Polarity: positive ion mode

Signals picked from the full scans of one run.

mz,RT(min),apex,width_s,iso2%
514.537,16.92,2.2e1,6,-
170.097,16.92,2.1e1,6,-
738.668,16.92,1.6e1,5,-
369.300,16.92,1.4e1,3,-
652.670,16.93,6.0e1,7,-
642.588,16.93,5.9e1,9,-
686.657,16.93,4.8e1,6,-
573.494,16.93,4.2e1,4,-
492.455,16.93,3.6e1,14,-
533.473,16.93,3.3e1,6,-
611.539,16.93,2.7e1,5,-
480.461,16.93,2.6e1,3,-
447.900,16.93,1.3e1,5,-
621.604,16.94,6.6e1,4,-
623.627,16.94,6.4e1,7,-
661.631,16.94,6.1e1,16,-
665.650,16.94,5.1e1,7,-
498.503,16.94,4.4e1,6,-
677.652,16.94,4.4e1,6,-
675.643,16.94,4.1e1,5,-
587.524,16.94,4.0e1,12,-
599.523,16.94,3.9e1,3,-
701.651,16.94,3.1e1,4,-
710.670,16.94,2.8e1,3,-
673.873,16.94,1.9e1,10,-
102.131,16.94,1.5e1,7,-
614.561,16.95,6.2e1,5,-
670.636,16.95,4.4e1,6,-
532.471,16.95,4.4e1,4,-
504.450,16.95,2.4e1,4,-
584.598,16.96,4.4e1,6,-
521.488,16.96,3.6e1,7,-
627.570,16.96,3.5e1,5,-
714.678,16.96,3.1e1,4,-
665.669,16.96,2.9e1,4,-
712.672,16.96,2.7e1,5,-
470.471,16.96,2.1e1,9,-
530.825,16.96,2.1e1,4,-
605.887,16.96,1.9e1,7,-
450.393,16.96,1.7e1,4,-
647.631,16.96,5.6e1,8,-
572.505,16.96,4.2e1,5,-
147.934,16.96,1.7e1,6,-
615.551,16.97,4.7e1,9,-
525.517,16.97,4.3e1,6,-
728.709,16.97,3.2e1,3,-
641.574,16.98,4.2e1,4,-
634.868,16.98,3.8e1,6,-
469.935,16.98,3.2e1,5,-
530.458,16.98,3.1e1,10,-
484.481,16.98,2.9e1,4,-
726.671,16.98,2.6e1,3,-
687.657,16.98,2.5e1,4,-
422.354,16.98,1.8e1,5,-
229.134,16.98,1.5e1,4,-
541.545,16.99,2.8e1,4,-
322.322,17.00,6.7e1,3,-
485.375,17.00,1.9e1,5,-
574.522,17.01,6.7e1,6,-
697.659,17.01,5.3e1,4,-
338.619,17.01,5.0e1,2,-
575.528,17.01,4.7e1,6,-
685.438,17.01,4.2e1,7,-
629.574,17.01,4.2e1,4,-
535.501,17.01,3.4e1,6,-
229.201,17.01,2.6e1,3,-
619.586,17.01,6.5e1,7,-
520.478,17.01,4.7e1,5,-
689.655,17.01,3.4e1,3,-
193.158,17.01,2.7e1,2,-
211.167,17.01,2.4e1,3,-
136.023,17.01,2.0e1,2,-
625.640,17.02,4.4e1,3,-
503.423,17.02,2.0e1,6,-
128.955,17.03,1.1e1,4,-
688.671,17.04,5.6e1,3,-
537.519,17.04,5.3e1,4,-
569.568,17.04,5.2e1,4,-
531.397,17.04,4.8e1,3,-
518.468,17.04,4.2e1,9,-
729.691,17.04,2.5e1,4,-
704.683,17.05,5.7e1,6,-
542.563,17.05,5.2e1,12,-
689.668,17.05,4.8e1,3,-
558.500,17.05,4.4e1,7,-
504.448,17.05,3.4e1,4,-
575.398,17.05,2.8e1,3,-
560.518,17.06,7.1e1,15,-
572.520,17.06,6.2e1,7,-
716.696,17.06,4.5e1,4,-
484.479,17.06,3.8e1,4,-
719.712,17.06,3.1e1,7,-
527.532,17.06,3.0e1,5,-
516.439,17.06,2.6e1,5,-
509.495,17.06,2.5e1,3,-
186.150,17.06,2.3e1,9,-
438.401,17.06,2.3e1,4,-
444.337,17.06,1.8e1,4,-
217.104,17.06,1.4e1,4,-
597.614,17.07,5.9e1,5,-
498.502,17.07,5.5e1,5,-
399.307,17.07,5.5e1,4,-
700.671,17.07,5.0e1,15,-
684.644,17.07,5.0e1,5,-
681.707,17.07,2.8e1,3,-
391.291,17.07,2.6e1,11,-
517.453,17.07,2.4e1,4,-
149.933,17.07,1.9e1,4,-
774.790,17.07,1.5e1,3,-
603.556,17.07,6.7e1,3,-
670.610,17.07,6.1e1,5,-
637.642,17.07,5.9e1,8,-
511.504,17.07,3.7e1,8,-
870.766,17.07,2.3e1,2,-
809.849,17.07,2.1e1,7,-
938.753,17.07,1.9e1,3,-
706.706,17.08,5.8e1,5,-
570.601,17.08,4.4e1,10,-
478.436,17.08,4.2e1,5,-
534.502,17.09,6.9e1,7,-
496.482,17.09,6.4e1,36,-
498.901,17.09,6.2e1,12,-
643.582,17.09,6.0e1,6,-
615.553,17.09,5.9e1,9,-
641.577,17.09,4.8e1,3,-
555.568,17.09,4.7e1,7,-
506.476,17.09,4.6e1,5,-
492.445,17.09,3.9e1,9,-
480.457,17.09,3.7e1,6,-
530.836,17.09,2.9e1,5,-
766.733,17.09,2.7e1,4,-
748.775,17.09,2.6e1,6,-
197.975,17.09,1.6e1,9,-
575.522,17.10,6.3e1,5,-
523.504,17.10,4.7e1,6,-
728.711,17.10,4.3e1,10,-
469.926,17.10,4.2e1,3,-
657.601,17.10,4.2e1,10,-
514.531,17.10,4.1e1,7,-
519.470,17.10,3.1e1,5,-
341.271,17.10,2.4e1,9,-
543.454,17.10,2.1e1,3,-
796.778,17.10,2.0e1,4,-
487.366,17.11,6.3e1,5,-
558.504,17.11,5.0e1,4,-
802.784,17.11,4.6e1,5,-
655.580,17.11,4.0e1,7,-
441.317,17.11,3.5e1,4,-
742.705,17.11,2.8e1,6,-
147.937,17.11,2.4e1,4,-
639.648,17.12,6.4e1,2,-
684.627,17.12,6.0e1,4,-
561.508,17.12,5.8e1,20,-
665.654,17.12,5.5e1,9,-
716.705,17.12,5.0e1,6,-
494.469,17.12,4.9e1,8,-
673.636,17.12,4.9e1,11,-
710.669,17.12,4.0e1,4,-
490.436,17.12,3.0e1,10,-
713.665,17.12,2.6e1,3,-
740.709,17.12,2.5e1,3,-
462.854,17.12,2.0e1,7,-
600.539,17.12,7.1e1,8,-
512.514,17.12,7.1e1,17,-
625.637,17.12,5.9e1,14,-
571.483,17.12,3.6e1,4,-
521.479,17.12,3.4e1,5,-
470.469,17.12,2.7e1,9,-
491.424,17.12,2.3e1,3,-
546.501,17.13,6.4e1,16,-
661.626,17.13,5.7e1,5,-
544.486,17.13,4.6e1,11,-
146.981,17.13,4.5e1,11,-
355.278,17.13,3.8e1,9,-
681.707,17.13,2.9e1,3,-
597.494,17.13,2.7e1,5,-
103.957,17.13,2.6e1,25,-
391.283,17.13,2.2e1,6,-
759.729,17.13,1.7e1,3,-
575.533,17.14,6.0e1,10,-
478.437,17.14,3.0e1,3,-
471.338,17.14,2.3e1,5,-
841.790,17.14,1.9e1,9,-
747.741,17.14,1.8e1,7,-
447.906,17.14,1.6e1,4,-
584.594,17.15,6.9e1,10,-
532.482,17.15,5.5e1,13,-
484.481,17.15,3.8e1,3,-
556.472,17.15,2.7e1,7,-
464.413,17.15,2.6e1,5,-
543.545,17.15,2.5e1,5,-
541.439,17.15,1.6e1,5,-
508.486,17.16,6.1e1,3,-
663.667,17.16,5.6e1,5,-
506.466,17.16,4.5e1,4,-
701.662,17.16,4.0e1,9,-
492.449,17.16,3.5e1,4,-
495.463,17.16,2.4e1,4,-
569.471,17.16,2.1e1,3,-
698.655,17.17,5.7e1,11,-
